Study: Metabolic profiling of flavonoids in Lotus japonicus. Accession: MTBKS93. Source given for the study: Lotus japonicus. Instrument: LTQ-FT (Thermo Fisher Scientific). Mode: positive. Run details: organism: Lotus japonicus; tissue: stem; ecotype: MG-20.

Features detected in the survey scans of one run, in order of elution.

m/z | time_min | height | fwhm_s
249.206 | 30.48 | 1.7e4 | 15
421.628 | 30.48 | 1.3e4 | 7
540.946 | 30.48 | 8.4e3 | 37
433.113 | 30.50 | 1.1e4 | 9
309.997 | 30.52 | 1.8e4 | 13
465.173 | 30.53 | 2.1e4 | 9
705.236 | 30.53 | 1.2e4 | 9
503.191 | 30.53 | 1.0e4 | 7
700.281 | 30.55 | 2.5e4 | 8
304.641 | 30.55 | 9.1e3 | 26
843.222 | 30.57 | 3.1e4 | 11
815.991 | 30.57 | 1.5e4 | 27
812.990 | 30.59 | 1.7e4 | 21
540.612 | 30.59 | 1.1e4 | 25
379.100 | 30.60 | 1.8e4 | 8
817.988 | 30.60 | 1.7e4 | 31
374.144 | 30.60 | 9.6e3 | 10
1126.686 | 30.60 | 8.9e3 | 64
271.188 | 30.62 | 2.1e4 | 22
308.000 | 30.62 | 1.8e4 | 8
735.210 | 30.62 | 9.7e3 | 7
895.246 | 30.65 | 1.9e4 | 6
665.132 | 30.65 | 1.0e4 | 7
873.265 | 30.67 | 3.7e4 | 8
704.281 | 30.67 | 1.6e4 | 8
500.071 | 30.70 | 2.3e4 | 7
503.071 | 30.70 | 2.1e4 | 11
1090.373 | 30.70 | 1.0e4 | 5
251.540 | 30.70 | 1.0e4 | 7
1024.104 | 30.72 | 2.6e4 | 8
818.981 | 30.72 | 2.4e4 | 31
981.167 | 30.72 | 1.8e4 | 8
1220.707 | 30.72 | 1.5e4 | 5
1495.197 | 30.72 | 1.4e4 | 6
985.143 | 30.72 | 1.3e4 | 7
492.087 | 30.72 | 1.1e4 | 8
661.040 | 30.72 | 1.0e4 | 7
1015.070 | 30.72 | 9.1e3 | 7
674.130 | 30.72 | 8.9e3 | 6
1022.102 | 30.72 | 8.8e3 | 6
482.113 | 30.75 | 1.0e4 | 5
235.180 | 30.77 | 2.2e4 | 20
320.045 | 30.78 | 8.3e3 | 14
481.108 | 30.80 | 2.7e4 | 17
309.998 | 30.82 | 1.6e4 | 15
1441.276 | 30.83 | 1.4e4 | 9
478.986 | 30.83 | 1.3e4 | 16
235.180 | 30.88 | 2.1e4 | 5
271.188 | 30.89 | 1.2e4 | 8
481.071 | 30.89 | 9.1e3 | 9
479.082 | 30.92 | 1.8e4 | 14
249.206 | 30.92 | 1.5e4 | 18
1017.111 | 30.92 | 1.5e4 | 9
504.083 | 30.94 | 3.4e4 | 26
1025.097 | 30.94 | 2.3e4 | 11
491.579 | 30.94 | 1.3e4 | 10
519.053 | 30.94 | 1.0e4 | 16
508.057 | 30.94 | 1.0e4 | 17
1465.234 | 30.94 | 8.3e3 | 10
980.161 | 30.96 | 3.7e4 | 10
491.585 | 30.96 | 2.7e4 | 10
1089.370 | 30.96 | 1.9e4 | 14
661.040 | 30.96 | 1.3e4 | 8
1220.204 | 30.96 | 1.1e4 | 9
500.071 | 30.99 | 3.2e4 | 10
757.218 | 30.99 | 2.0e4 | 12
1075.255 | 31.02 | 2.0e4 | 7
1097.333 | 31.04 | 3.3e4 | 8
857.234 | 31.04 | 2.4e4 | 8
829.239 | 31.04 | 1.7e4 | 8
866.333 | 31.04 | 1.7e4 | 8
1097.237 | 31.04 | 1.5e4 | 7
235.180 | 31.05 | 2.8e4 | 6
308.001 | 31.05 | 2.3e4 | 37
760.287 | 31.05 | 1.9e4 | 8
1123.632 | 31.05 | 1.2e4 | 17
1119.315 | 31.05 | 8.9e3 | 8
405.208 | 31.05 | 8.4e3 | 15
433.113 | 31.07 | 3.5e4 | 9
363.604 | 31.07 | 2.8e4 | 9
725.250 | 31.07 | 1.1e4 | 8
363.601 | 31.09 | 1.4e4 | 9
765.242 | 31.09 | 1.1e4 | 8
623.126 | 31.09 | 9.9e3 | 6
540.612 | 31.10 | 1.0e4 | 14
271.188 | 31.12 | 2.7e4 | 21
249.206 | 31.12 | 1.8e4 | 8
309.998 | 31.12 | 1.8e4 | 18
421.628 | 31.12 | 1.1e4 | 8
561.839 | 31.12 | 9.9e3 | 14
510.179 | 31.12 | 9.8e3 | 7
500.071 | 31.17 | 3.0e4 | 7
1016.110 | 31.19 | 3.7e4 | 9
1025.097 | 31.19 | 2.4e4 | 6
492.087 | 31.19 | 1.1e4 | 9
1028.100 | 31.19 | 1.1e4 | 5
802.327 | 31.19 | 1.1e4 | 12
823.093 | 31.19 | 9.1e3 | 18
1495.197 | 31.20 | 1.7e4 | 7
674.130 | 31.20 | 1.1e4 | 26
1221.208 | 31.22 | 1.3e4 | 9
962.190 | 31.23 | 2.6e4 | 15
820.978 | 31.23 | 8.5e3 | 10
478.986 | 31.25 | 1.1e4 | 10
319.040 | 31.27 | 3.6e4 | 6
643.150 | 31.27 | 3.5e4 | 9
444.180 | 31.27 | 1.2e4 | 10
235.180 | 31.28 | 2.6e4 | 9
481.108 | 31.30 | 2.7e4 | 16
1441.276 | 31.30 | 1.8e4 | 13
481.071 | 31.33 | 1.0e4 | 7
319.041 | 31.35 | 2.7e4 | 7
1496.198 | 31.35 | 1.4e4 | 10
1442.279 | 31.35 | 1.2e4 | 13
688.375 | 31.35 | 1.2e4 | 9
963.193 | 31.35 | 9.3e3 | 17
1027.097 | 31.36 | 1.9e4 | 8
380.032 | 31.36 | 1.2e4 | 170
1460.753 | 31.36 | 9.2e3 | 7
491.586 | 31.38 | 2.7e4 | 19
1024.104 | 31.38 | 2.2e4 | 7
503.071 | 31.38 | 1.5e4 | 17
1220.205 | 31.38 | 1.4e4 | 8
491.579 | 31.38 | 1.2e4 | 19
1017.111 | 31.38 | 1.2e4 | 19
1015.071 | 31.38 | 9.2e3 | 10
508.057 | 31.39 | 1.3e4 | 7
500.071 | 31.43 | 3.0e4 | 9
1089.370 | 31.43 | 1.8e4 | 10
805.147 | 31.44 | 1.9e4 | 6
881.333 | 31.44 | 1.7e4 | 8
271.188 | 31.46 | 2.3e4 | 13
757.218 | 31.46 | 1.8e4 | 11
1145.169 | 31.46 | 1.7e4 | 9
1091.250 | 31.46 | 1.4e4 | 7
1153.163 | 31.46 | 1.3e4 | 8
880.349 | 31.46 | 1.2e4 | 5
672.133 | 31.46 | 8.4e3 | 17
1113.190 | 31.48 | 1.1e4 | 8
1221.313 | 31.49 | 2.4e4 | 7
565.103 | 31.49 | 1.3e4 | 8
271.188 | 31.51 | 2.7e4 | 12
203.722 | 31.51 | 2.2e4 | 9
203.720 | 31.51 | 1.9e4 | 8
203.721 | 31.51 | 1.6e4 | 9
870.179 | 31.51 | 1.1e4 | 7
306.080 | 31.51 | 9.6e3 | 9
946.258 | 31.52 | 1.8e4 | 7
433.113 | 31.54 | 1.7e4 | 10
421.628 | 31.54 | 1.4e4 | 8
953.195 | 31.54 | 1.1e4 | 10
1083.258 | 31.56 | 9.5e3 | 9
309.998 | 31.58 | 2.0e4 | 24
289.070 | 31.58 | 1.0e4 | 6
473.105 | 31.59 | 2.3e4 | 10
451.123 | 31.59 | 1.9e4 | 11
249.206 | 31.61 | 1.6e4 | 39
886.260 | 31.61 | 1.2e4 | 9
555.171 | 31.66 | 1.2e4 | 10
480.161 | 31.67 | 2.5e4 | 8
240.084 | 31.67 | 1.1e4 | 9
235.180 | 31.69 | 2.1e4 | 5
510.179 | 31.69 | 9.7e3 | 8
465.103 | 31.74 | 2.2e4 | 8
308.001 | 31.76 | 1.8e4 | 31
774.281 | 31.76 | 1.3e4 | 9
863.221 | 31.77 | 2.2e4 | 11
363.605 | 31.77 | 2.0e4 | 7
363.601 | 31.77 | 9.3e3 | 7
841.239 | 31.79 | 3.8e4 | 10
1359.341 | 31.79 | 1.5e4 | 8
883.250 | 31.79 | 9.9e3 | 9
840.384 | 31.81 | 1.3e4 | 5
695.113 | 31.81 | 8.3e3 | 16
249.206 | 31.82 | 1.5e4 | 4
449.100 | 31.82 | 1.0e4 | 4
235.180 | 31.84 | 2.4e4 | 7
1240.286 | 31.84 | 1.7e4 | 10
1244.243 | 31.84 | 1.5e4 | 11
638.120 | 31.84 | 1.5e4 | 12
316.572 | 31.84 | 1.0e4 | 15
316.573 | 31.84 | 8.3e3 | 12
1283.226 | 31.86 | 2.1e4 | 11
815.991 | 31.86 | 1.1e4 | 17
674.130 | 31.86 | 1.1e4 | 16
621.639 | 31.86 | 9.2e3 | 11
204.054 | 31.86 | 8.5e3 | 11
935.210 | 31.87 | 3.2e4 | 11
306.080 | 31.87 | 2.7e4 | 11
812.990 | 31.87 | 1.7e4 | 14
773.213 | 31.87 | 1.5e4 | 9
449.101 | 31.87 | 1.5e4 | 4
642.117 | 31.87 | 1.2e4 | 8
1287.224 | 31.87 | 1.2e4 | 11
816.984 | 31.89 | 3.7e4 | 14
621.649 | 31.89 | 2.2e4 | 10
936.213 | 31.89 | 2.0e4 | 11
1246.303 | 31.89 | 1.6e4 | 11
649.116 | 31.89 | 1.1e4 | 12
1259.267 | 31.89 | 9.3e3 | 9
